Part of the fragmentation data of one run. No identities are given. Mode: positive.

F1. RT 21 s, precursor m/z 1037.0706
112.896,8% | 116.067,100% | 117.068,12% | 118.083,14% | 133.091,9% | 147.108,10% | 194.032,5% | 203.033,14% | 319.953,9% | 619.300,8% | 680.890,7% | 697.772,9% | 770.779,8% | 922.005,50% | 923.010,17% | 927.721,8%

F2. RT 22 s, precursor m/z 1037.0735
101.055,8% | 116.066,100% | 117.067,9% | 118.082,14% | 175.117,6% | 214.057,10% | 214.082,6% | 242.041,10% | 715.882,6% | 922.006,28% | 922.126,4% | 923.012,15%

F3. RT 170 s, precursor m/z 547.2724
51.023,15% | 58.987,13% | 81.025,15% | 110.063,13% | 115.048,14% | 129.097,29% | 157.097,15% | 169.095,13% | 171.110,25% | 183.111,13% | 186.119,18% | 200.141,16% | 201.125,14% | 210.119,19% | 215.104,16% | 221.076,22% | 228.131,100% | 231.184,18% | 299.205,52% | 300.213,23% | 317.696,14% | 343.099,14% | 357.174,13% | 378.092,13% | 388.068,13% | 388.659,15% | 468.210,13% | 500.127,13%

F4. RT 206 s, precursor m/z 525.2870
120.083,8% | 126.054,9% | 182.069,8% | 182.088,10% | 201.079,8% | 201.126,10% | 205.118,8% | 207.897,10% | 226.074,10% | 227.179,12% | 229.151,9% | 249.091,9% | 252.039,8% | 268.137,9% | 278.887,9% | 285.082,10% | 341.184,8% | 344.266,10% | 361.156,9% | 391.010,9% | 407.212,9% | 427.388,8% | 437.042,10% | 441.228,9% | 470.716,11% | 482.263,8% | 489.558,8% | 525.287,100%

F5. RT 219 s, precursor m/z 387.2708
84.073,19% | 86.090,12% | 101.067,12% | 130.058,14% | 130.933,13% | 136.001,14% | 140.072,14% | 145.070,12% | 147.040,12% | 157.095,14% | 158.053,14% | 158.143,12% | 171.074,12% | 178.117,17% | 178.995,13% | 190.089,14% | 193.000,13% | 196.125,12% | 202.145,15% | 205.128,100% | 206.133,31% | 249.970,16% | 250.092,15% | 288.107,14% | 303.153,13% | 321.070,13% | 335.192,12% | 337.109,13%

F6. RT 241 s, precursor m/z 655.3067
84.073,14% | 166.074,11% | 168.058,11% | 183.141,12% | 187.147,11% | 203.098,100% | 205.129,11% | 211.152,14% | 221.090,11% | 233.149,14% | 235.109,11% | 256.139,10% | 277.153,10% | 284.136,12% | 289.949,11% | 302.174,11% | 303.159,10% | 341.261,10% | 353.220,11% | 442.221,11% | 447.253,11% | 453.184,11% | 458.289,12% | 480.218,13% | 523.238,10% | 542.245,10% | 546.243,12% | 562.073,10%

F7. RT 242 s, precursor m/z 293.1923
84.072,18% | 101.019,28% | 102.089,15% | 111.050,14% | 115.034,16% | 126.924,17% | 133.011,16% | 146.042,14% | 154.994,15% | 156.028,15% | 157.048,17% | 171.061,15% | 193.117,15% | 194.082,25% | 202.104,25% | 202.133,14% | 211.132,14% | 212.031,17% | 212.092,80% | 213.103,16% | 221.105,14% | 230.104,100% | 231.108,14% | 239.106,15% | 248.114,57% | 254.057,14% | 283.162,15% | 286.141,16%

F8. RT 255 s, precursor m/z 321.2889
84.075,16% | 97.987,11% | 98.015,7% | 99.041,8% | 121.060,13% | 135.110,6% | 147.043,7% | 154.996,7% | 155.199,8% | 159.059,6% | 160.809,6% | 164.936,6% | 169.096,8% | 170.077,7% | 183.152,6% | 190.142,6% | 202.107,21% | 202.137,7% | 204.930,7% | 213.089,7% | 217.158,18% | 218.160,11% | 219.082,7% | 220.083,8% | 228.155,8% | 233.188,100% | 234.192,23% | 268.170,9%

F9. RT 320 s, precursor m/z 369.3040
99.104,13% | 108.092,10% | 121.061,18% | 125.030,10% | 159.074,14% | 163.141,11% | 179.066,11% | 195.091,15% | 202.111,22% | 203.104,11% | 215.101,12% | 216.117,12% | 233.188,100% | 234.188,22% | 235.188,12% | 249.132,14% | 255.116,12% | 267.122,16% | 269.017,13% | 286.036,12% | 293.201,12% | 321.202,12% | 324.249,11% | 325.234,12% | 349.172,14% | 350.042,16% | 367.176,12% | 367.279,13%

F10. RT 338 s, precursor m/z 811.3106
133.975,3% | 184.067,5% | 282.300,3% | 284.120,4% | 301.168,3% | 305.989,3% | 332.200,3% | 409.164,4% | 410.161,3% | 423.313,3% | 425.137,100% | 426.140,25% | 427.133,11% | 428.136,7% | 428.420,4% | 458.076,4% | 459.170,3% | 475.820,3% | 577.245,3% | 589.121,3% | 592.184,4% | 599.491,4% | 631.979,3% | 653.259,4% | 656.917,3% | 699.301,4% | 702.037,4% | 808.543,3%

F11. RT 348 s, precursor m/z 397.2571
71.907,14% | 76.984,14% | 107.044,28% | 108.050,28% | 141.085,16% | 149.058,50% | 150.058,25% | 159.076,21% | 161.075,14% | 161.097,15% | 163.109,30% | 164.115,21% | 176.060,14% | 176.924,16% | 217.126,12% | 217.162,14% | 217.947,12% | 219.171,59% | 220.174,14% | 234.046,11% | 267.122,100% | 268.124,21% | 276.227,12% | 285.122,13% | 286.134,13% | 297.169,12% | 330.088,14% | 340.233,15%

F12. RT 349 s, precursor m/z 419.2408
109.099,10% | 124.109,12% | 133.022,8% | 134.091,11% | 136.075,10% | 140.066,8% | 154.840,10% | 159.009,13% | 162.100,11% | 163.106,8% | 186.921,10% | 188.007,10% | 200.090,9% | 202.108,11% | 217.001,9% | 232.831,13% | 238.161,9% | 270.136,8% | 277.084,12% | 285.972,8% | 303.179,8% | 323.183,12% | 336.190,9% | 337.215,8% | 350.429,8% | 368.079,11% | 369.832,9% | 419.240,100%

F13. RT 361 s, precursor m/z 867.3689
172.194,1% | 183.106,2% | 211.221,2% | 355.425,1% | 409.168,2% | 436.905,2% | 437.194,4% | 438.193,2% | 438.248,1% | 439.193,1% | 451.053,1% | 452.249,2% | 452.929,1% | 453.168,100% | 453.281,2% | 454.172,22% | 454.987,2% | 455.169,19% | 455.255,2% | 456.161,4% | 463.182,1% | 525.076,1% | 567.153,1% | 572.332,2% | 617.111,1% | 799.187,1% | 821.083,1% | 831.115,1%

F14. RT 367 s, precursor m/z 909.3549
184.073,5% | 204.083,5% | 245.231,5% | 254.095,5% | 412.900,6% | 419.266,5% | 437.193,100% | 438.195,23% | 439.203,15% | 472.180,5% | 489.138,7% | 489.177,5% | 490.149,7% | 491.134,18% | 493.130,7% | 495.154,16% | 496.157,8% | 496.326,5% | 497.149,5% | 497.299,5% | 498.175,5% | 499.165,23% | 499.918,5% | 500.181,9% | 508.147,5% | 511.352,5% | 764.138,5% | 843.632,5%

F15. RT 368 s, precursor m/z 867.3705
438.198,1% | 453.168,100% | 454.170,24% | 454.241,1% | 454.552,1% | 455.168,11% | 456.173,3%

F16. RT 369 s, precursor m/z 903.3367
144.059,12% | 184.070,17% | 309.005,11% | 364.245,11% | 368.152,16% | 385.172,11% | 416.214,14% | 428.244,12% | 437.190,40% | 438.195,19% | 489.066,11% | 489.132,100% | 489.321,14% | 489.532,13% | 490.139,34% | 490.181,13% | 491.130,20% | 493.353,14% | 506.370,10% | 507.148,17% | 508.165,14% | 566.237,14% | 630.286,16% | 643.152,12% | 669.165,13% | 708.372,14% | 757.186,11% | 789.043,17%

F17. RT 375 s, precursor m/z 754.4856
105.049,5% | 203.068,5% | 244.093,5% | 246.229,5% | 324.206,5% | 337.110,5% | 339.149,5% | 343.218,5% | 358.953,5% | 374.245,5% | 385.180,6% | 398.816,6% | 401.891,6% | 435.784,5% | 436.980,5% | 437.193,100% | 438.196,29% | 439.195,13% | 440.199,5% | 440.857,6% | 441.079,6% | 441.655,5% | 450.189,5% | 453.170,6% | 502.544,5% | 534.194,5% | 542.292,6% | 636.335,5%

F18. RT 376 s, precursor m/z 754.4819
123.110,8% | 160.995,9% | 162.044,10% | 175.033,18% | 179.122,10% | 233.186,20% | 264.155,12% | 302.142,17% | 345.213,10% | 345.238,9% | 354.178,8% | 386.144,9% | 411.000,8% | 426.904,9% | 437.150,9% | 437.194,100% | 437.287,10% | 438.202,24% | 439.195,11% | 452.071,9% | 471.325,8% | 473.321,8% | 503.311,8% | 503.868,8% | 514.891,8% | 548.038,11% | 549.053,10% | 600.154,8%

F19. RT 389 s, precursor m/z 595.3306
86.054,11% | 98.981,12% | 103.071,10% | 112.105,10% | 135.119,11% | 178.115,10% | 199.113,10% | 251.033,12% | 253.268,12% | 265.005,11% | 283.016,11% | 293.143,10% | 293.681,11% | 294.315,12% | 305.152,14% | 312.224,11% | 313.271,30% | 314.275,15% | 317.139,31% | 335.109,10% | 335.150,100% | 336.158,17% | 353.164,46% | 354.168,18% | 372.171,11% | 393.333,12% | 539.278,15% | 595.333,21%

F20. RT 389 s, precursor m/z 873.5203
83.032,3% | 104.101,4% | 282.281,3% | 283.323,3% | 317.140,3% | 318.185,3% | 323.156,3% | 335.149,7% | 335.207,3% | 336.161,4% | 353.163,11% | 354.166,4% | 411.314,3% | 465.075,3% | 522.256,3% | 539.266,6% | 540.277,3% | 581.331,3% | 594.266,3% | 595.331,100% | 595.393,5% | 595.433,6% | 596.334,42% | 596.408,3% | 597.333,13% | 599.322,3% | 613.342,7% | 735.336,3%

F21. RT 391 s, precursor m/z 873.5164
95.050,3% | 206.050,2% | 317.137,4% | 318.145,2% | 323.159,2% | 324.159,2% | 335.153,8% | 336.157,3% | 341.316,2% | 353.162,6% | 354.168,3% | 371.182,2% | 483.210,2% | 495.713,2% | 539.269,7% | 540.268,5% | 543.262,2% | 595.264,2% | 595.331,100% | 596.334,32% | 596.427,2% | 597.341,12% | 598.341,3% | 599.310,4% | 599.319,2% | 613.334,3% | 614.347,2% | 636.352,2%

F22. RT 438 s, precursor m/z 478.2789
93.068,16% | 98.979,18% | 101.039,15% | 123.114,11% | 137.000,15% | 140.077,14% | 140.145,13% | 149.135,13% | 155.006,12% | 183.144,12% | 190.161,12% | 197.987,12% | 204.825,13% | 216.063,15% | 222.109,21% | 246.026,15% | 279.158,18% | 285.272,14% | 292.008,14% | 298.257,13% | 310.310,12% | 335.145,13% | 335.262,13% | 341.305,100% | 341.347,13% | 423.232,13% | 475.300,13% | 478.278,68%

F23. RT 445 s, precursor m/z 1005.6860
104.100,6% | 184.070,12% | 328.018,7% | 341.310,6% | 364.094,7% | 368.316,5% | 373.085,5% | 380.916,5% | 388.237,6% | 465.234,5% | 487.277,14% | 506.359,7% | 506.451,6% | 507.364,6% | 524.369,100% | 524.448,6% | 524.571,6% | 525.373,16% | 526.374,18% | 527.370,5% | 546.353,19% | 549.337,6% | 594.368,5% | 621.336,5% | 639.393,5% | 643.375,7% | 657.182,5% | 820.862,5%

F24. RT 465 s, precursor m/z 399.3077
65.974,15% | 107.082,16% | 109.061,15% | 114.084,15% | 120.043,20% | 130.079,14% | 145.128,18% | 147.072,13% | 149.055,14% | 159.020,13% | 159.044,13% | 171.081,16% | 174.933,14% | 177.130,17% | 180.100,15% | 181.046,42% | 184.072,24% | 189.093,13% | 199.149,14% | 206.150,14% | 269.114,15% | 284.143,15% | 310.064,13% | 328.284,16% | 353.195,14% | 397.224,15% | 397.281,17% | 399.307,100%

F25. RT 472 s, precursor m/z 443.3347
123.110,10% | 149.127,10% | 162.951,8% | 177.996,10% | 179.083,7% | 181.932,8% | 184.073,7% | 207.073,8% | 210.886,8% | 221.072,8% | 221.223,9% | 244.137,10% | 256.923,11% | 262.175,10% | 269.304,9% | 292.946,9% | 310.292,7% | 323.233,12% | 325.176,9% | 331.219,8% | 343.346,8% | 366.837,10% | 376.236,12% | 377.169,9% | 391.026,7% | 406.491,7% | 439.994,7% | 443.332,100%

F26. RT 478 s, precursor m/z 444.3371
85.035,8% | 101.071,10% | 107.084,8% | 129.006,11% | 147.115,11% | 153.079,12% | 178.052,9% | 182.117,11% | 189.162,9% | 191.069,8% | 204.890,8% | 207.173,10% | 208.133,8% | 210.113,9% | 211.010,10% | 217.103,11% | 240.134,10% | 241.989,9% | 251.869,8% | 261.135,9% | 296.255,9% | 302.208,9% | 378.216,8% | 385.972,9% | 386.058,8% | 406.214,9% | 429.376,8% | 444.337,100%

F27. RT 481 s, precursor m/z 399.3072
70.005,6% | 98.093,7% | 99.003,7% | 101.063,9% | 107.082,7% | 129.999,5% | 130.055,11% | 140.067,5% | 149.128,6% | 151.089,4% | 157.094,5% | 184.068,12% | 193.047,5% | 248.169,7% | 252.260,7% | 254.284,5% | 264.271,8% | 282.283,6% | 285.250,5% | 289.766,6% | 314.197,6% | 324.209,6% | 343.210,5% | 366.408,10% | 366.446,6% | 370.757,6% | 397.225,10% | 399.306,100%

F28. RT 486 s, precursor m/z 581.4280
124.999,9% | 148.859,6% | 151.096,7% | 162.049,8% | 182.074,7% | 184.074,8% | 190.084,7% | 202.125,7% | 208.006,6% | 209.002,10% | 274.143,8% | 293.157,8% | 296.297,6% | 302.208,100% | 303.210,36% | 304.214,6% | 322.119,6% | 331.219,10% | 346.177,7% | 352.799,8% | 377.227,7% | 379.323,7% | 382.236,6% | 395.361,10% | 434.337,6% | 447.283,7% | 498.337,6% | 579.320,7%

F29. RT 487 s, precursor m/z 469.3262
91.050,16% | 97.098,16% | 105.066,14% | 107.964,15% | 112.111,17% | 121.098,16% | 126.086,14% | 130.999,17% | 135.071,14% | 147.113,25% | 151.033,16% | 160.071,15% | 169.091,16% | 170.072,16% | 174.132,14% | 175.109,50% | 176.112,14% | 192.137,21% | 202.119,100% | 220.132,26% | 236.125,15% | 238.142,74% | 245.129,15% | 265.122,14% | 280.151,22% | 281.180,15% | 340.303,16% | 451.332,15%

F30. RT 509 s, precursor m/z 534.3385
136.075,6% | 137.053,7% | 166.046,9% | 174.009,6% | 176.115,8% | 203.104,6% | 216.173,6% | 219.170,6% | 222.107,16% | 231.090,7% | 238.105,7% | 266.100,7% | 270.237,9% | 307.117,7% | 317.203,6% | 350.667,8% | 357.290,7% | 364.252,7% | 366.154,14% | 366.190,9% | 370.945,8% | 382.189,6% | 422.213,40% | 423.226,20% | 475.300,13% | 478.283,12% | 532.242,6% | 534.339,100%

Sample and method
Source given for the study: Homo sapiens
MS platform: maXis
Preparation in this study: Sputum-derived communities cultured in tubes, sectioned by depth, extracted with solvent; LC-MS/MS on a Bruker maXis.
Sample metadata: material: sputum culture section; treatment: tobramycin
Study: 3D WinCF Tubes
